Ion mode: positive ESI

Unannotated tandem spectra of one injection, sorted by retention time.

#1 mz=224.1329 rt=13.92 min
mz,intensity
77.037,14
89.042,14
91.055,89
92.052,21
93.070,88
93.080,13
95.047,27
105.046,15
116.969,18
119.049,21
121.066,44
121.089,12
132.964,43
133.974,34
148.963,22
155.972,26
159.966,13
161.976,14
164.950,30
165.054,100
165.056,89
179.973,23
184.965,14
187.962,14
193.006,13
199.984,12
200.963,15
224.133,58

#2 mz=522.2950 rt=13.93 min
mz,intensity
81.071,4
88.040,11
95.085,6
98.985,8
106.050,12
155.010,13
173.020,11
184.074,4
245.227,6
260.058,5
263.239,20
264.240,4
337.276,100
337.324,6
338.278,22
338.299,3
338.314,2
350.266,11
351.277,3
417.241,15
418.247,3
504.273,16
505.277,3

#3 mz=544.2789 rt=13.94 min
mz,intensity
119.085,11
120.975,12
147.116,11
163.112,11
176.991,16
179.981,11
195.006,33
198.008,12
207.996,36
208.010,15
227.892,11
335.149,11
335.172,11
337.273,54
337.279,53
338.277,18
381.055,10
394.725,11
400.659,11
411.195,10
439.204,22
439.224,90
457.230,100
458.230,36
461.165,11
501.865,11
509.300,11
526.263,11

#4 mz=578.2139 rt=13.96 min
mz,intensity
157.014,4
169.014,8
169.023,6
185.043,6
195.074,9
228.944,9
233.082,5
236.110,5
241.956,5
246.947,5
279.958,6
331.140,5
336.022,5
471.161,7
473.134,15
473.159,100
473.203,8
473.221,7
473.257,6
474.167,33
475.156,49
475.162,45
475.187,11
476.162,11
477.172,5
489.184,5
514.196,5
528.734,5

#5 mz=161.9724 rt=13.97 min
mz,intensity
101.989,6
102.951,21
116.967,30
117.973,24
118.969,19
133.975,21
134.960,23
134.988,22
135.967,22
135.986,26
139.969,24
140.132,6
148.961,100
150.954,52
151.983,20
152.985,25
153.979,28

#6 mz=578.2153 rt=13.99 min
mz,intensity
170.018,8
184.072,10
189.006,10
209.064,8
211.147,9
222.017,7
223.062,8
242.087,10
246.953,7
261.191,7
264.961,9
266.970,8
279.967,7
293.011,10
324.828,8
364.008,8
404.758,8
468.727,8
471.170,13
473.163,100
473.186,33
474.166,29
475.152,37
476.147,8
477.168,7
489.158,8
534.689,7
578.208,7

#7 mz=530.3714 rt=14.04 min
mz,intensity
84.046,2
85.046,2
104.066,2
121.076,24
160.990,2
184.075,2
185.040,2
186.099,5
187.076,2
188.120,2
217.880,3
222.115,3
232.107,30
232.133,6
233.088,4
233.119,4
250.119,100
251.127,10
281.818,2
291.986,3
380.972,2
380.990,2
383.087,2
403.047,2
424.153,3
495.133,3
514.711,2
528.432,2

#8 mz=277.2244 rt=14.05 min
mz,intensity
79.054,16
97.966,16
107.085,17
134.971,24
149.005,16
149.022,77
149.134,16
151.113,29
153.980,32
154.079,32
163.999,18
170.031,16
173.050,27
173.137,16
178.985,16
195.960,16
203.139,20
209.082,16
215.960,17
217.077,21
219.058,100
219.079,30
225.893,16
234.819,16
240.898,17
253.915,48
271.917,34
272.920,24

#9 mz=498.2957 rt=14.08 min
mz,intensity
95.086,6
98.983,4
144.998,4
178.126,7
229.077,4
241.900,4
244.196,4
287.186,5
303.836,5
313.201,5
313.277,100
313.303,11
314.277,31
327.816,4
372.802,4
392.829,4
425.827,5
431.900,4
434.847,4
435.751,6
446.842,4
449.763,4
451.750,5
451.781,6
452.756,4
453.763,8
495.838,6
496.351,5

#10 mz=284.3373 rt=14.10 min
mz,intensity
76.934,8
92.950,9
115.964,8
116.971,23
133.974,17
140.030,7
148.961,19
228.880,14
228.898,26
229.903,13
233.901,38
236.879,7
238.880,11
246.904,25
248.896,8
251.910,75
251.936,21
252.914,12
253.908,16
256.890,71
256.912,10
258.882,11
259.894,11
261.893,33
269.922,24
275.951,8
279.904,91
284.333,100

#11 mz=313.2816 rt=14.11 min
mz,intensity
111.117,52
121.113,60
133.973,100
148.945,54
171.981,58
174.989,64
183.981,54
197.070,60
197.153,70
207.138,56
217.095,52
220.890,90
229.930,74
232.914,62
233.875,62
236.952,54
242.946,60
247.966,52
250.314,52
265.978,56
266.980,56
272.981,52
279.236,54
288.880,60
293.986,62
298.143,56
306.902,54
310.857,68

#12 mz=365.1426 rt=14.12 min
mz,intensity
123.112,53
130.047,51
138.058,47
150.973,51
152.057,47
164.097,49
165.040,49
167.001,49
168.989,47
195.102,56
199.052,49
210.912,47
218.873,76
229.912,53
246.909,56
248.909,53
258.922,46
265.923,51
280.906,46
299.892,73
299.915,81
307.267,46
329.290,47
330.026,61
333.255,49
336.889,68
349.827,100
363.281,59

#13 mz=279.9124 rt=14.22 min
mz,intensity
117.070,10
128.060,15
133.081,10
149.026,100
150.029,9
152.076,9
153.074,10
171.036,19
173.052,10
173.065,13
176.985,10
199.990,11
201.047,37
211.925,10
219.054,47
220.060,19
220.110,11
225.899,14
226.890,9
227.018,15
228.916,17
230.890,10
233.094,9
235.881,11
238.920,12
251.898,14
252.852,11
273.906,17

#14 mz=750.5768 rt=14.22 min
mz,intensity
99.082,56
115.106,61
184.072,100
187.061,51
191.183,54
196.102,56
213.886,68
217.129,93
281.892,56
313.299,59
316.990,56
341.055,53
406.746,58
413.704,59
424.752,56
487.166,73
488.783,54
511.922,53
532.173,63
548.703,54
565.056,59
638.935,53
684.661,54
694.103,56
699.659,53
725.079,56
727.390,54
748.484,68

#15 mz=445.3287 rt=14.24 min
mz,intensity
79.055,22
91.056,35
109.108,35
158.009,22
158.969,24
165.079,34
178.125,72
194.211,28
202.069,26
214.985,96
238.003,31
289.174,22
302.185,24
315.179,34
359.138,35
360.271,24
363.874,27
378.163,100
379.164,45
379.230,27
380.149,25
381.154,23
383.825,23
394.834,23
400.843,24
401.806,23
421.749,33
426.088,24

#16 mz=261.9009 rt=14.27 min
mz,intensity
78.036,34
78.929,60
105.030,31
116.969,41
133.973,48
150.102,28
150.951,29
152.987,36
179.961,37
197.003,46
209.902,28
210.921,49
225.022,28
228.893,89
232.975,52
234.158,31
237.893,28
238.879,100
251.911,59
252.020,29
252.903,33
253.897,29
255.907,63
256.888,91
256.911,46
258.885,72
258.888,57
259.068,32

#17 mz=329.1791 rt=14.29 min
mz,intensity
116.979,16
118.978,19
124.057,17
134.976,31
140.985,19
148.962,15
161.098,27
176.121,15
178.126,16
214.009,16
215.146,18
217.899,16
222.885,16
230.894,24
235.899,32
247.920,19
249.895,23
251.919,25
262.908,19
263.895,50
276.921,19
280.909,21
281.906,100
282.309,16
286.911,16
307.901,17
311.173,18
327.100,23

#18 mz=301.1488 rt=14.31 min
mz,intensity
74.938,45
91.055,42
116.971,55
157.980,38
176.003,37
195.053,38
209.910,41
210.923,49
216.860,48
217.903,45
221.887,38
235.897,100
238.966,37
243.892,45
244.016,37
245.082,81
246.082,59
249.916,47
252.971,37
253.910,60
255.910,67
256.887,40
261.885,74
277.918,48
279.906,55
284.066,74
285.008,42
296.865,62

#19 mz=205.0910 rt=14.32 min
mz,intensity
106.977,10
116.972,4
117.956,5
119.975,7
121.031,8
121.062,5
125.969,6
132.969,7
133.972,8
134.923,4
134.967,9
134.988,5
135.990,5
139.989,4
149.022,100
149.053,4
149.068,4
150.029,6
151.986,24
155.984,5
157.978,5
163.011,6
163.966,5
168.965,5
190.054,4
198.967,4
198.988,10
199.981,6

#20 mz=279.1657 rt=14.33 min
mz,intensity
121.029,10
149.024,100
150.027,10
167.034,8

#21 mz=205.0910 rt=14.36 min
mz,intensity
86.956,4
104.965,3
106.979,3
108.992,3
116.973,6
118.966,3
119.967,3
121.028,13
121.044,3
132.963,5
132.969,5
133.973,2
135.054,4
135.981,3
136.036,2
148.965,3
149.024,100
149.063,3
149.963,4
150.029,2
150.953,7
151.985,7
162.968,2
167.040,14
180.979,3
196.027,4
201.982,4
203.229,3

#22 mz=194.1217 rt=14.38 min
mz,intensity
80.057,4
81.031,6
81.040,6
105.068,35
106.075,11
107.018,6
107.049,55
107.058,26
108.052,7
110.051,2
120.948,5
123.970,4
133.064,30
133.090,8
135.044,100
135.965,2
136.051,8
140.858,5
153.076,6
176.068,5
178.972,7
181.109,6
187.965,4
192.111,3
192.139,3
194.119,43

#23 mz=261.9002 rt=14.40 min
mz,intensity
94.954,17
118.084,17
151.983,18
177.954,18
190.966,25
191.891,17
193.011,30
197.986,18
198.010,20
209.898,55
209.913,18
212.902,21
228.898,31
232.900,20
232.949,17
234.904,26
235.885,25
237.905,34
238.878,31
245.924,31
246.907,57
248.905,38
251.911,100
253.906,82
254.907,21
255.903,26
256.886,82
258.888,25

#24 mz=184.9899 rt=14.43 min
mz,intensity
79.054,9
102.953,11
114.965,15
115.964,22
116.954,17
116.972,100
116.984,29
117.979,24
117.991,9
118.008,8
118.970,48
119.977,27
125.971,22
127.973,9
132.967,59
133.975,26
134.961,18
134.974,19
138.951,9
146.982,10
148.962,91
148.993,10
150.959,72
150.984,15
156.997,9
159.018,15
176.007,9
179.981,38

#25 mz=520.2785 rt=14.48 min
mz,intensity
98.982,32
125.025,18
163.112,19
184.073,79
195.012,18
221.064,21
221.137,21
232.974,17
246.106,22
253.912,19
256.914,17
313.275,100
321.819,28
337.279,57
344.868,19
346.194,18
360.148,21
384.902,22
386.894,25
415.225,23
429.753,19
433.227,50
436.760,35
440.831,19
456.761,23
463.083,19
474.765,22
495.241,18

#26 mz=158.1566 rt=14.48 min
mz,intensity
88.124,7
114.073,26
116.057,24
116.979,100
119.946,28
135.956,30
135.984,23
139.985,16
147.025,17
148.857,7
148.965,35
158.153,19

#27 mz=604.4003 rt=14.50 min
mz,intensity
87.043,9
121.065,12
161.097,4
163.075,22
177.127,100
178.133,16
207.103,36
207.128,3
208.103,3
208.112,2
217.122,5
219.138,14
219.157,4
220.141,2
263.165,74
263.209,4
264.169,14
475.234,21
476.237,6
477.243,2
531.296,8
532.307,3
587.360,2

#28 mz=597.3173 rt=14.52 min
mz,intensity
95.085,8
102.956,3
121.114,3
184.925,5
198.908,4
200.924,3
202.947,3
220.010,3
237.920,4
240.932,3
246.942,3
267.180,3
274.176,3
301.140,4
313.274,14
327.207,3
335.062,4
337.274,100
337.297,16
337.338,4
338.284,7
339.284,3
339.341,4
355.129,3
368.282,3
392.720,3
475.146,6
533.659,3

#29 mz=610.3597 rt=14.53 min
mz,intensity
97.103,8
98.107,9
109.096,9
146.953,8
153.127,8
157.087,8
189.156,9
211.902,10
227.992,8
282.178,8
295.958,8
298.918,8
328.263,8
335.093,9
337.274,100
367.686,8
381.958,7
397.335,12
409.942,8
475.142,7
488.086,7
551.692,8
554.329,8
590.931,14
607.312,12
608.317,13
608.347,16
608.392,10

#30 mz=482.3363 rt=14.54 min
mz,intensity
91.052,8
107.061,9
109.036,8
125.058,9
170.958,8
181.105,9
200.066,8
216.056,16
223.147,9
227.204,9
289.809,9
316.823,9
321.813,14
335.845,9
340.820,8
341.238,9
341.305,100
341.331,25
342.313,11
343.309,9
363.100,8
401.315,10
419.867,9
421.281,31
425.896,14
464.313,20
464.339,9
467.839,8

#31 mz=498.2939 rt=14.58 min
mz,intensity
88.039,11
89.039,3
98.984,10
106.052,13
133.085,4
155.012,5
173.021,4
199.136,4
207.097,3
239.238,5
260.052,5
313.206,3
313.247,3
313.277,100
313.321,4
314.281,16
315.274,5
326.266,10
393.243,32
393.264,7
393.284,3
394.248,5
451.786,3
454.822,4
480.264,3
480.285,7
481.272,6
485.367,3

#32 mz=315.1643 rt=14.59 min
mz,intensity
76.935,12
97.102,12
122.961,11
128.924,13
133.978,28
142.122,15
152.955,13
153.091,12
153.895,12
155.067,14
187.107,13
218.210,13
229.903,20
234.170,14
237.888,14
239.087,13
246.135,13
249.988,13
259.093,27
269.912,13
270.934,12
272.918,13
281.885,14
292.908,13
299.252,23
304.894,12
313.226,13
315.163,100

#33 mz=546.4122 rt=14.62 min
mz,intensity
118.084,61
129.995,18
133.084,34
149.132,19
159.117,19
165.097,20
165.162,21
171.993,20
177.117,46
178.128,37
247.205,29
251.906,22
269.175,49
272.882,20
285.234,19
291.232,65
294.202,19
297.295,22
335.261,46
403.105,19
403.235,32
426.211,19
473.925,19
480.096,25
511.079,19
529.379,76
544.376,23
546.404,100

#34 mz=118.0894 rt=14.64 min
mz,intensity
83.914,3
85.986,3
86.096,8
86.108,9
94.942,8
112.953,7
118.087,100

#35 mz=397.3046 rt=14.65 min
mz,intensity
92.948,23
107.068,34
121.030,17
121.064,17
127.036,17
133.973,29
165.172,18
180.027,17
183.102,22
195.117,18
196.033,17
198.148,19
211.150,18
246.954,17
251.042,17
255.174,18
258.915,18
262.906,21
273.923,18
320.836,24
333.833,32
335.839,17
349.885,35
351.831,100
351.843,74
352.833,31
369.802,18
369.848,18

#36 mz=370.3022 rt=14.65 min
mz,intensity
89.068,8
93.066,9
117.067,8
121.067,44
122.068,20
147.064,7
152.068,8
155.997,8
165.095,40
174.977,7
207.101,8
209.111,9
209.908,7
225.872,7
226.941,7
227.132,100
227.151,28
228.128,14
248.900,10
250.925,7
252.915,8
309.275,7
311.281,7
328.263,7
348.179,8
349.898,13
368.238,9
368.429,45

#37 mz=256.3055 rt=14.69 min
mz,intensity
108.047,17
111.115,14
123.077,17
133.087,15
137.967,16
144.082,22
145.180,16
151.101,14
157.114,16
165.067,14
172.204,15
185.073,18
207.977,17
221.187,17
221.898,34
228.142,20
230.906,14
233.905,18
234.979,15
246.003,16
249.858,29
251.913,100
251.924,26
251.947,15
252.913,27
253.890,18
253.911,23
254.229,14

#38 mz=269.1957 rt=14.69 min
mz,intensity
79.048,12
98.985,14
123.970,9
128.060,52
129.073,14
133.089,13
133.977,10
156.090,15
169.100,14
171.078,71
183.079,9
185.094,9
187.988,10
197.103,17
213.126,100
213.881,10
213.953,10
214.136,32
226.135,33
227.145,45
227.157,31
228.146,29
228.980,11
238.124,9
241.996,10
247.970,14
254.175,9
267.180,9

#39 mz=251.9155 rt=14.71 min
mz,intensity
87.052,31
92.950,28
93.067,27
94.067,25
95.088,25
107.083,19
112.956,21
115.960,21
120.060,21
128.926,17
129.072,24
131.148,17
133.977,19
141.105,21
155.063,18
163.110,21
173.083,25
186.101,19
187.076,19
190.904,18
193.097,17
196.966,100
196.979,15
206.945,22
209.917,20
217.923,25
241.905,19
250.152,21

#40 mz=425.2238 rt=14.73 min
mz,intensity
123.119,30
133.085,69
191.105,27
195.118,42
196.878,26
197.020,30
201.057,27
213.103,28
228.264,28
239.149,77
239.168,48
240.155,52
254.854,29
281.132,29
281.790,27
318.813,30
361.817,70
364.332,30
365.197,100
365.221,29
367.202,30
383.201,27
405.851,28
407.331,50
409.294,30
410.754,29
410.912,27
422.377,27

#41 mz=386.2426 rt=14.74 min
mz,intensity
121.069,24
129.058,26
138.133,26
150.956,25
162.911,25
163.114,45
165.965,24
169.066,24
189.089,25
207.158,25
214.899,23
229.081,100
229.096,23
229.110,23
239.286,24
256.963,22
270.136,24
292.044,22
313.091,25
313.144,35
319.166,23
332.810,25
347.071,27
362.825,38
369.127,38
370.250,28
384.320,38
384.416,23

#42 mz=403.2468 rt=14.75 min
mz,intensity
94.078,7
112.010,9
125.135,8
129.018,64
140.068,12
153.021,9
157.015,38
184.073,7
185.082,100
186.084,12
193.048,7
197.973,7
213.077,12
218.041,8
233.108,8
236.170,8
255.172,8
259.155,14
297.878,9
303.175,8
320.820,19
330.817,8
343.136,8
356.824,8
385.139,10
386.074,13
401.233,8
401.417,10

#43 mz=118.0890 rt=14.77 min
mz,intensity
75.926,7
91.056,12
95.953,7
100.113,7
118.088,100

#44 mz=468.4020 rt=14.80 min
mz,intensity
81.070,6
89.065,5
133.087,20
133.089,15
135.967,5
143.067,6
158.096,6
172.109,5
177.110,10
216.179,7
227.160,5
265.164,6
283.174,100
283.205,10
283.266,10
284.172,11
297.332,5
315.169,5
317.816,5
322.833,5
328.324,6
362.401,6
381.193,5
390.796,6
415.346,6
421.839,5
431.795,7
451.360,13

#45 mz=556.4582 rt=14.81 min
mz,intensity
80.960,9
133.085,16
140.065,10
205.198,9
211.001,11
255.233,10
258.260,10
264.267,12
279.098,10
287.194,10
299.251,9
299.272,18
308.836,16
324.822,9
371.230,100
371.255,17
372.234,23
373.231,9
377.279,12
386.213,12
391.165,11
419.227,12
497.290,14
499.173,12
510.053,10
539.416,48
540.415,18
554.350,10

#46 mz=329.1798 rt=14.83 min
mz,intensity
79.055,34
118.086,33
126.135,33
134.976,34
145.112,32
148.059,35
176.060,33
181.989,32
183.146,33
187.120,44
191.126,32
195.125,36
201.007,39
202.041,35
213.150,33
216.941,34
220.892,34
223.080,39
232.884,59
259.095,32
269.193,44
280.904,34
281.899,59
283.901,33
313.028,38
313.267,34
322.967,33
327.219,100

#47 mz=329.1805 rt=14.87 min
mz,intensity
93.070,19
107.058,21
117.075,18
117.100,23
133.103,19
138.130,27
150.057,17
159.974,21
166.078,19
176.058,21
195.145,21
230.890,30
233.182,18
245.077,18
249.192,23
254.278,19
259.092,100
261.124,21
266.077,19
270.319,19
277.267,18
281.898,48
310.310,35
313.161,18
315.090,23
327.201,19
327.241,32
327.256,42

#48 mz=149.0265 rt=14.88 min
mz,intensity
82.072,15
87.901,4
90.977,9
92.045,11
92.903,12
93.058,12
98.044,12
100.954,10
109.076,8
110.066,11
116.974,11
116.987,11
121.030,85
121.072,10
123.966,49
124.964,8
133.073,48
137.153,6
140.176,4
145.075,14
149.024,100

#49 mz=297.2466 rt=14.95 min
mz,intensity
79.056,7
90.975,7
95.089,7
107.085,10
109.102,16
111.078,7
111.125,7
137.128,6
155.104,13
163.163,6
171.119,6
173.117,11
187.120,7
211.905,7
212.210,7
223.034,12
225.049,14
227.019,20
229.005,6
229.145,100
229.165,7
230.145,16
237.091,6
245.048,10
247.015,7
267.004,12
284.032,6
297.250,14

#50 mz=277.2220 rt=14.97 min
mz,intensity
93.072,3
94.070,4
95.005,6
95.092,4
99.080,3
105.032,4
105.072,11
121.031,11
127.109,4
129.068,6
135.083,3
147.122,5
148.986,4
149.023,100
153.066,10
163.097,4
167.033,5
171.038,6
173.054,8
173.060,9
201.047,15
209.084,4
218.210,3
219.057,27
220.085,3
223.090,3
251.915,6
277.222,5

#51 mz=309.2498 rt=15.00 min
mz,intensity
79.053,12
81.035,11
81.070,10
91.055,9
95.049,21
105.069,13
107.087,10
109.100,15
121.100,9
125.096,14
133.102,11
147.117,14
149.023,17
151.113,60
151.139,8
152.116,10
161.131,15
179.140,9
189.126,12
203.127,9
207.136,8
231.211,17
241.194,9
249.222,34
259.201,8
277.217,100
277.245,7
278.220,29
